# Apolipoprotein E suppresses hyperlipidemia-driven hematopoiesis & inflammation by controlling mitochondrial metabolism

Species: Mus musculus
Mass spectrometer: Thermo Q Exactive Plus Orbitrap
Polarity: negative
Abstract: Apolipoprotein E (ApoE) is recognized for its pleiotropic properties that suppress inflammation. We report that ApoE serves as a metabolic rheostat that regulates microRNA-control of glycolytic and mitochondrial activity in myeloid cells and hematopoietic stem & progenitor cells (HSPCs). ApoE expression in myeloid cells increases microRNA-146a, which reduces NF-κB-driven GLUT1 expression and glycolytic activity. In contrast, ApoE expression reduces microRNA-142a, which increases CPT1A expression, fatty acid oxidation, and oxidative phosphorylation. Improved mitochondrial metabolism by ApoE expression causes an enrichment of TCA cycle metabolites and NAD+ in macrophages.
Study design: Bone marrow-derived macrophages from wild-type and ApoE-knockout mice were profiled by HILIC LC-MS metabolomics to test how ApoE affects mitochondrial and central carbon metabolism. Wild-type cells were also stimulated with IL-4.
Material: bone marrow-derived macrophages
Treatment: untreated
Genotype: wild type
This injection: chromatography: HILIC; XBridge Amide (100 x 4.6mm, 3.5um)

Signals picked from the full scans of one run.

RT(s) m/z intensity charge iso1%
8 61.988 8.1e6 - -
8 209.949 6.1e6 1 12
8 243.900 1.4e6 - -
10 134.895 1.4e7 - -
10 136.892 4.9e6 - -
10 135.895 1.6e6 1 5
14 61.018 2.4e6 - -
17 61.988 5.5e6 - -
22 89.025 2.9e6 - -
31 61.988 4.1e6 - -
40 60.017 3.9e6 - -
45 89.025 2.9e6 - -
53 61.988 3.3e6 - -
57 130.088 2.4e6 - -
59 60.017 3.7e6 - -
59 61.018 2.4e6 - -
64 61.988 3.2e6 - -
69 89.025 2.9e6 - -
71 130.088 2.5e6 - -
71 116.072 1.3e6 - -
74 61.018 2.4e6 - -
81 65.015 1.8e6 - -
86 130.088 2.4e6 - -
86 65.015 1.7e6 - -
97 65.015 2.0e6 - -
104 61.018 2.4e6 - -
107 61.988 2.0e6 - -
114 60.017 3.8e6 - -
114 89.025 2.9e6 - -
119 141.017 1.6e7 1 4
123 65.015 2.1e6 - -
137 277.008 1.3e6 1 6
138 141.017 1.5e7 - -
138 130.088 2.4e6 - -
138 241.031 1.6e6 1 4
142 60.017 3.8e6 1 1
154 130.088 2.4e6 - -
156 60.017 3.7e6 - -
157 89.025 3.1e6 - -
161 498.931 3.8e6 1 8
166 60.017 3.8e6 - -
168 89.025 2.9e6 - -
168 512.961 1.5e6 1 10
169 259.036 3.0e6 1 11
169 61.018 2.7e6 - -
169 226.995 1.3e6 1 7
171 412.967 5.4e6 1 8
171 98.949 1.7e6 - -
171 368.978 1.5e6 - -
173 293.180 3.7e6 1 14
173 315.011 2.4e6 1 11
173 136.892 1.9e6 - -
173 330.035 1.5e6 1 10
173 270.135 1.4e6 1 17
173 307.195 1.3e6 1 14
174 265.148 2.1e7 1 12
174 312.973 1.8e6 1 7
174 279.164 1.5e6 1 14
174 256.120 1.3e6 1 13
176 313.079 6.0e6 - -
176 695.317 2.2e6 1 38
176 339.201 2.0e6 1 22
178 239.060 1.1e7 1 1
178 325.185 7.5e6 1 18
178 165.041 6.6e6 1 5
178 223.029 1.5e6 - -
180 298.130 1.8e7 1 15
180 311.169 9.1e6 1 16
180 462.069 1.3e6 1 18
181 134.895 1.6e7 - -
181 136.892 5.2e6 - -
181 297.154 4.3e6 1 18
181 294.066 3.8e6 1 10
181 343.171 3.3e6 1 30
181 259.119 2.7e6 1 12
181 388.156 2.2e6 1 28
181 273.128 2.1e6 2 23
181 135.895 1.7e6 1 7
183 168.990 2.2e6 - -
183 365.140 1.7e6 1 22
183 212.980 1.5e6 - -
183 279.128 1.3e6 - -
184 434.267 1.7e7 1 24
184 374.246 7.3e6 1 20
184 187.007 5.6e6 1 7
184 209.086 1.7e6 1 7
184 188.987 1.7e6 - -
186 141.017 1.1e7 - -
186 200.057 6.9e6 1 8
186 296.045 2.4e6 1 23
186 410.223 1.8e6 1 22
188 225.150 5.1e6 1 12
188 214.051 4.0e6 1 12
188 211.134 3.3e6 - -
188 61.988 1.9e6 - -
188 389.292 1.5e6 1 24
188 172.992 1.3e6 - -
189 229.145 3.4e6 1 13
189 331.265 3.1e6 1 22
189 185.155 2.5e6 - -
191 329.249 5.4e6 1 25
191 182.010 1.9e6 - -
191 239.166 1.3e6 1 13
193 283.265 1.2e8 1 20
193 281.249 3.9e7 1 19
193 445.188 1.2e7 1 24
193 303.234 1.1e7 1 21
193 327.234 1.0e7 1 24
193 270.026 8.4e6 1 10
193 379.253 2.6e6 1 21
193 343.286 2.2e6 1 22
193 445.201 2.2e6 1 18
193 305.249 1.7e6 1 27
193 255.161 1.7e6 - -
193 421.156 1.6e6 - -
193 287.106 1.5e6 - -
193 381.242 1.4e6 - -
194 239.129 4.1e7 1 13
194 279.234 1.7e7 1 18
194 195.139 3.4e6 1 11
194 269.249 3.1e6 1 22
194 267.233 1.6e6 - -
194 301.218 1.3e6 1 26
196 255.233 2.0e8 1 18
196 241.145 9.3e7 1 14
196 197.155 1.8e7 1 12
196 483.297 6.9e6 1 31
196 60.017 4.7e6 - -
196 315.255 4.6e6 1 23
196 299.202 2.1e6 1 19
196 337.237 2.0e6 1 19
196 353.211 2.0e6 1 21
196 511.474 1.4e6 1 48
198 257.140 1.4e7 1 12
198 241.218 1.3e7 1 14
198 253.218 1.0e7 1 16
198 301.203 7.0e6 1 16
198 351.222 4.0e6 1 16
198 277.218 1.5e6 - -
199 249.153 7.5e6 1 12
199 245.140 3.9e6 1 13
199 165.041 1.7e6 - -
201 227.202 3.2e7 1 15
201 255.124 8.4e6 1 13
201 183.139 7.6e6 1 11
201 297.244 6.8e6 1 17
201 211.134 4.8e6 1 11
201 138.020 2.3e6 - -
203 213.186 3.9e7 1 14
203 225.186 2.2e6 1 17
203 144.046 2.1e6 - -
203 162.903 1.6e6 - -
204 121.030 5.3e6 1 9
204 279.161 4.1e6 1 17
204 235.138 2.6e6 1 12
204 215.129 2.6e6 1 10
204 151.040 2.0e6 1 9
204 283.228 2.0e6 1 18
206 199.135 2.1e7 1 11
206 295.156 6.3e6 1 16
206 178.881 1.8e6 - -
206 129.056 1.4e6 - -
208 199.171 7.8e7 1 13
208 141.017 1.2e7 - -
208 277.145 5.9e6 1 14
208 146.909 3.9e6 - -
208 112.986 3.2e6 - -
208 259.192 1.5e6 1 12
209 269.213 2.5e7 1 16
209 299.260 5.4e6 1 19
209 211.171 2.4e6 1 13
209 371.060 1.8e6 - -
209 249.150 1.4e6 - -
211 126.905 4.5e7 - -
211 316.740 6.2e6 - -
211 318.738 3.0e6 - -
211 249.033 1.8e6 1 14
213 185.155 3.0e7 1 12
213 215.838 2.5e6 - -
214 185.119 3.1e7 1 11
214 255.197 9.2e6 1 15
214 273.135 3.4e6 1 14
214 253.124 1.5e6 - -
214 285.244 1.3e6 1 21
216 60.017 5.0e6 - -
216 213.114 3.4e6 1 10
218 171.139 3.8e7 1 10
218 271.228 1.6e7 1 17
218 257.176 3.7e6 1 14
218 313.181 1.8e6 1 20
219 241.181 2.0e7 1 14
219 309.171 1.3e7 1 17
219 199.098 7.7e6 1 10
221 269.140 9.0e6 1 14
221 243.161 4.3e6 1 13
221 123.902 3.1e6 - -
222 293.176 1.5e7 1 17
224 257.213 8.3e6 1 12
224 239.033 4.8e6 - -
226 157.124 1.2e8 1 10
226 227.166 2.1e7 1 13
226 447.135 1.6e7 1 20
226 164.072 1.7e6 - -
226 341.162 1.6e6 1 20
227 229.145 5.1e6 1 13
227 130.088 4.1e6 - -
227 301.052 4.1e6 1 7
229 243.197 1.9e7 1 14
229 145.087 1.0e7 1 9
229 273.171 1.0e7 1 14
229 187.098 6.0e6 1 10
229 283.192 4.8e6 1 18
229 171.012 2.2e6 - -
229 185.082 2.1e6 - -
229 191.108 1.7e6 - -
229 127.077 1.5e6 - -
231 159.067 2.7e7 1 7
231 213.150 2.2e7 1 12
231 115.077 1.5e7 1 6
231 173.082 9.5e6 1 7
231 143.108 9.4e6 1 6
231 273.098 9.3e6 1 11
231 267.161 4.9e6 1 17
231 215.129 4.4e6 1 12
232 253.145 2.4e7 1 15
232 215.166 2.4e7 1 12
232 187.134 1.7e7 1 11
232 177.093 1.7e7 1 10
232 229.181 1.0e7 1 13
232 201.114 8.5e6 1 10
232 221.082 7.1e6 1 12
232 285.208 3.5e6 1 18
232 209.155 3.1e6 1 15
232 265.148 2.5e6 1 13
232 297.148 2.0e6 - -
232 289.122 1.8e6 - -
232 271.192 1.7e6 - -
232 287.151 1.4e6 - -
232 271.156 1.4e6 1 13
232 555.276 1.4e6 - -
234 173.119 4.3e7 1 10
234 129.056 1.9e7 1 6
234 171.103 1.7e7 1 9
234 185.119 1.2e7 1 10
234 353.050 1.2e7 1 19
234 199.134 1.1e7 1 11
234 201.150 1.1e7 1 11
234 333.092 8.4e6 1 14
234 227.129 8.3e6 1 13
234 192.049 3.6e6 - -
234 157.051 3.3e6 - -
234 163.077 3.2e6 1 10
234 129.092 3.1e6 1 6
234 255.161 2.9e6 1 17
234 231.161 2.5e6 1 15
234 189.114 2.4e6 1 10
234 257.176 2.4e6 - -
234 287.223 2.3e6 1 20
234 211.098 2.1e6 1 11
234 242.177 2.0e6 1 18
234 245.176 2.0e6 1 15
234 217.145 1.9e6 1 13
234 243.124 1.9e6 1 14
234 209.095 1.8e6 - -
234 215.093 1.7e6 - -
234 391.286 1.7e6 1 27
234 500.279 1.6e6 1 33
234 193.087 1.6e6 - -
234 259.192 1.6e6 1 15
234 227.093 1.6e6 1 12
234 259.156 1.6e6 1 17
234 203.129 1.6e6 - -
234 231.124 1.5e6 - -
234 241.109 1.5e6 - -
234 213.077 1.5e6 - -
234 245.103 1.3e6 - -
234 229.109 1.3e6 1 14
234 273.207 1.3e6 - -
236 159.103 8.1e6 1 9
237 82.955 1.5e6 - -
239 217.003 1.5e6 - -
241 61.988 2.1e7 - -
241 141.017 1.3e7 1 5
243 89.025 4.0e6 - -
243 197.808 3.3e6 - -
243 195.811 2.7e6 - -
243 199.805 1.6e6 - -
244 61.988 6.7e7 - -
251 89.025 3.8e6 - -
253 61.988 1.3e8 - -
253 60.017 4.0e6 1 2
254 209.949 1.9e8 1 12
254 243.900 7.6e7 - -
254 244.897 3.0e7 1 4
254 245.895 2.9e7 - -
254 247.893 3.9e6 - -
254 130.088 2.5e6 - -
254 240.902 1.6e6 - -
259 61.988 1.8e8 - -
263 146.966 1.4e7 - -
263 198.905 5.7e6 - -
263 240.925 1.9e6 - -
263 201.077 1.8e6 1 10
264 197.907 2.7e6 - -
266 61.988 1.9e8 1 0
266 124.984 2.7e6 - -
268 89.025 3.3e6 - -
268 61.987 3.1e6 1 8
269 61.988 1.8e8 1 0
274 61.988 1.8e8 - -
274 146.966 1.3e7 - -
281 61.988 1.7e8 - -
283 161.914 8.6e6 - -
283 162.940 4.4e6 - -
286 136.892 3.4e6 - -
290 61.988 1.1e8 - -
295 60.017 4.4e6 - -
297 134.895 1.6e7 - -
297 136.892 5.3e6 - -
298 135.895 1.8e6 1 5
300 89.025 2.9e6 - -
302 159.067 3.6e6 1 8
304 115.004 3.1e6 1 4
309 100.004 1.5e6 - -
314 72.993 1.9e6 - -
319 159.103 4.5e6 1 8
319 301.052 1.9e6 - -
319 135.045 1.4e6 1 8
321 80.917 4.1e6 - -
321 78.919 3.8e6 - -
322 265.075 4.0e6 1 8
327 157.087 7.4e6 1 8
331 80.917 5.3e6 - -
331 78.919 5.1e6 - -
341 183.103 2.1e6 1 10
343 121.030 2.0e7 1 8
345 80.917 5.9e6 - -
345 78.919 5.7e6 - -
345 72.993 2.2e6 1 2
346 145.087 4.9e6 1 7
348 100.004 2.0e6 - -
351 173.119 1.8e7 1 9
351 60.017 4.5e6 - -
353 169.087 1.3e6 1 11
355 143.072 5.0e6 - -
356 145.051 2.7e7 1 5
358 227.129 5.1e6 1 12
360 241.145 4.6e6 1 13
362 291.145 1.5e6 1 14
363 229.145 3.1e6 1 11
365 87.009 5.4e6 - -
369 227.093 1.3e6 1 11
370 133.051 3.8e6 1 5
370 189.114 2.2e6 1 9
374 157.051 4.6e6 1 7
374 89.025 4.3e6 - -
375 87.009 5.7e6 - -
375 187.098 3.1e6 1 8
375 203.093 1.8e6 1 10
377 185.082 3.0e6 - -
379 147.067 1.4e6 1 6
380 161.082 1.4e6 - -
382 131.072 7.9e6 1 6
382 123.902 2.6e6 - -
384 141.017 2.2e7 1 4
384 119.035 1.1e7 - -
384 156.991 9.2e6 1 5
384 171.067 5.0e6 1 9
384 89.025 4.8e6 - -
384 117.056 3.9e6 - -
384 130.088 2.8e6 - -
384 217.003 1.6e6 - -
384 116.072 1.4e6 - -
386 134.895 1.4e6 - -
386 88.041 1.4e6 - -
391 89.025 4.6e6 - -
392 160.936 2.1e6 - -
392 138.988 1.6e6 - -
394 87.009 6.4e6 1 3
394 94.981 1.4e6 - -
396 129.056 4.7e6 - -
397 105.017 8.9e6 - -
397 89.025 4.7e6 - -
399 87.009 6.1e6 1 3
399 138.988 1.7e6 - -
399 233.046 1.7e6 - -
401 218.032 6.7e6 - -
401 219.028 5.6e6 - -
401 262.038 4.0e6 - -
401 104.021 3.8e6 - -
401 217.035 3.0e6 - -
401 263.035 2.8e6 - -
401 166.018 2.3e6 1 5
401 261.042 2.1e6 - -
401 257.140 1.4e6 1 14
403 94.981 1.3e6 - -
404 163.841 7.6e6 - -
404 165.838 7.2e6 - -
404 121.032 4.5e6 1 2
404 167.835 2.3e6 - -
